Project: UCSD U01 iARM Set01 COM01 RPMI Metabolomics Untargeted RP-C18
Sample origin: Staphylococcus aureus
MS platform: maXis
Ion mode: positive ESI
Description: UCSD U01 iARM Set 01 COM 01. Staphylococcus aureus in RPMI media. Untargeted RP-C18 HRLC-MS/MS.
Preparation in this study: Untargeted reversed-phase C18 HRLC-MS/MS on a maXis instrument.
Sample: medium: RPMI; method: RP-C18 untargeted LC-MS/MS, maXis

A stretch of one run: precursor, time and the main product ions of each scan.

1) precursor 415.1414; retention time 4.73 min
over 50% at m/z 199.0826; 171.0514.
15 to 50% at m/z 172.0545.
up to 15% at m/z 200.0861; 256.1051; 181.0742; 182.0670; 239.1251; 257.1083; 143.0550; 210.0849; 183.0752; 154.1683; 115.0612; 228.0723; 227.0662; 211.1030; 242.1438; 70.0717; 171.0880.

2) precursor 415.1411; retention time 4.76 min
over 50% at m/z 171.0515; 199.0824.
15 to 50% at m/z 256.1050; 200.0855.
up to 15% at m/z 181.0733; 172.0549; 239.1253; 182.0677; 143.0564; 257.1053; 115.0607; 227.0673; 228.0722; 171.0864; 210.0872; 211.0956; 169.0705; 201.0871; 154.1673; 280.1504; 240.1274; 199.0316.

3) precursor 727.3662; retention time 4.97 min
over 50% at m/z 374.1692; 211.1522; 402.1652.
15 to 50% at m/z 183.1556; 326.2141; 403.1661; 375.1728.
up to 15% at m/z 307.0910; 116.0773; 499.2145; 229.1589; 500.2280; 612.3011; 244.1776; 230.1649; 212.1574; 217.1420; 289.0738; 344.1922; 376.1644.

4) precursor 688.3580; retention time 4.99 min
over 50% at m/z 335.1588; 363.1533; 211.1509; 183.1567.
15 to 50% at m/z 268.0796; 326.2168; 336.1619.
up to 15% at m/z 364.1507; 116.0767; 229.1613; 460.2087; 461.2097; 212.1546; 184.1619; 573.2914; 327.2214; 70.0727; 269.0839; 243.1432; 250.0689; 217.0880; 120.0897.

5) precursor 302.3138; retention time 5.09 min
over 50% at m/z 302.3134.
15 to 50% at m/z 284.3015.
up to 15% at m/z 106.0932; 285.3166.

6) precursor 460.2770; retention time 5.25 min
over 50% at m/z 119.0916.
15 to 50% at m/z 135.0868.
up to 15% at m/z 107.0924; 281.1468; 120.0949; 91.0649; 129.0622; 147.0726.

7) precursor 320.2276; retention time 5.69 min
over 50% at m/z 120.0873.
15 to 50% at m/z 166.0916.
up to 15% at m/z 103.0616; 131.0551; 95.0934.

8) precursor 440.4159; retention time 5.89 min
over 50% at m/z 340.3268; 283.2690; 440.4178.
15 to 50% at m/z 341.3282.
up to 15% at m/z 284.2737; 300.2937; 102.0981; 123.1243; 340.2750; 342.3347.

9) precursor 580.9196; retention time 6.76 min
over 50% at m/z 368.3622; 117.0992.
15 to 50% at m/z 311.3014; 389.2615.

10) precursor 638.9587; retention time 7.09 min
over 50% at m/z 117.0979; 175.1366.

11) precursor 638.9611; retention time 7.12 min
over 50% at m/z 117.0974.
15 to 50% at m/z 175.1378; 233.1834; 505.3400; 176.1392; 311.2966; 389.2610.

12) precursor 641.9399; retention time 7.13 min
over 50% at m/z 641.9401.
up to 15% at m/z 117.0975; 175.1392; 233.1788; 441.2903.

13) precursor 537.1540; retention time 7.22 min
over 50% at m/z 355.0717; 223.0679; 285.0150; 282.2841; 356.0739; 299.0657.
15 to 50% at m/z 225.0492; 357.0713; 299.3083; 300.0650; 371.1046; 224.0682; 73.0541.
up to 15% at m/z 286.0125; 226.0486; 267.0016; 281.0525; 91.0628; 301.0589; 297.0840; 149.0504; 287.0114.

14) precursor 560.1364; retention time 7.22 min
over 50% at m/z 560.1371.
15 to 50% at m/z 358.0686; 223.0678; 357.0711; 225.0458; 301.0586; 227.0448; 300.0671; 302.0699; 359.0716; 287.0102; 226.0502.
up to 15% at m/z 288.0108; 374.1030; 224.0680; 356.0801; 299.0680.

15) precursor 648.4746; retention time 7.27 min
over 50% at m/z 648.4669.
15 to 50% at m/z 347.1776; 441.2943; 291.1207; 244.1335; 117.0956.
up to 15% at m/z 442.2983; 147.1227; 175.1377; 189.1665; 591.3919; 385.2397; 348.1698; 423.2106.

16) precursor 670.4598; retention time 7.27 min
over 50% at m/z 670.4600.
up to 15% at m/z 233.1772; 117.0957; 175.1374; 371.2499; 311.2971; 440.2637.

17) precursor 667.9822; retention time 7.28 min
over 50% at m/z 175.1357; 117.0956.
15 to 50% at m/z 233.1794; 291.2193; 186.1281; 118.1010.

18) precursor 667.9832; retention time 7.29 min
over 50% at m/z 117.0969; 175.1366.
15 to 50% at m/z 233.1767; 447.2926; 622.0368; 115.0819; 229.1662; 371.2448; 212.1067.

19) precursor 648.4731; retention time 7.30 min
over 50% at m/z 441.2963; 347.1807.
15 to 50% at m/z 175.1366; 147.1226; 291.1151; 348.1822; 117.0968; 592.3975; 591.4006; 403.2436; 442.2896.
up to 15% at m/z 479.2729; 244.1291.

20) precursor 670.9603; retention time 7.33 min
over 50% at m/z 670.9583.
15 to 50% at m/z 669.4567.
up to 15% at m/z 175.1423; 233.1767; 229.1665; 667.7825; 117.0951; 621.4142.

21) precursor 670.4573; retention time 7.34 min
over 50% at m/z 670.4575.
up to 15% at m/z 117.0955; 667.7870; 505.3329; 667.4592; 233.1790; 389.2602; 668.1240; 440.2532; 447.2938.

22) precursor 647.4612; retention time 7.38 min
over 50% at m/z 647.4590.
15 to 50% at m/z 347.1807; 441.2921.
up to 15% at m/z 147.1212; 291.1189; 442.2960; 403.2411; 117.0989; 591.3981; 348.1828; 175.1380; 592.3988.

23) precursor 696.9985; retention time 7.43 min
over 50% at m/z 117.0961; 175.1356.
15 to 50% at m/z 233.1778; 291.2189; 215.1504; 186.1308; 313.1952.

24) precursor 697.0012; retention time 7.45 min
over 50% at m/z 117.0962; 175.1379; 233.1793.
15 to 50% at m/z 186.1289; 157.1277; 157.1093; 291.2174; 371.2393; 313.1963; 215.1502.
up to 15% at m/z 679.4583.

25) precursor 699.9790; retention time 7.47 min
over 50% at m/z 699.9801.
up to 15% at m/z 117.0977; 175.1375; 233.1796; 313.2007; 355.0730; 255.1624; 389.2500; 698.4719; 186.1281; 429.2859; 448.2993.

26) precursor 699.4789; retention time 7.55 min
over 50% at m/z 699.4766.
up to 15% at m/z 117.0960; 233.1827.

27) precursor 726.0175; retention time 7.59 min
over 50% at m/z 175.1370; 117.0977.
15 to 50% at m/z 233.1801; 291.2172; 313.2006; 99.0844; 186.1276; 118.1009; 81.0395; 157.1272; 371.2520.

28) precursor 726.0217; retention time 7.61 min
over 50% at m/z 117.0965; 175.1378.
15 to 50% at m/z 233.1810; 313.2018; 371.2465.
up to 15% at m/z 215.1456; 429.2980; 291.2151; 255.1590; 244.1719; 186.1303; 389.2608; 505.3394; 685.4454; 99.0865; 115.0791.

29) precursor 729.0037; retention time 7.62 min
over 50% at m/z 729.0004.
up to 15% at m/z 117.0954; 175.1386; 233.1765; 313.2002; 118.0983; 505.3418; 727.4864; 389.2535; 371.2462; 81.0366; 255.1580; 545.3766; 234.1825; 447.2951; 621.4247; 291.2140; 429.2815; 331.2050; 186.1276; 157.1114; 603.4155.

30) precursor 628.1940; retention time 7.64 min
over 50% at m/z 355.0722; 299.0648; 223.0673.
15 to 50% at m/z 285.0128; 356.0727; 225.0467; 359.0307; 371.1036; 357.0703; 300.0653.
up to 15% at m/z 281.0542; 224.0673; 286.0115; 167.0603; 301.0631; 360.0305; 372.1045; 297.0856; 429.0898; 149.0495; 267.0019; 226.0484.
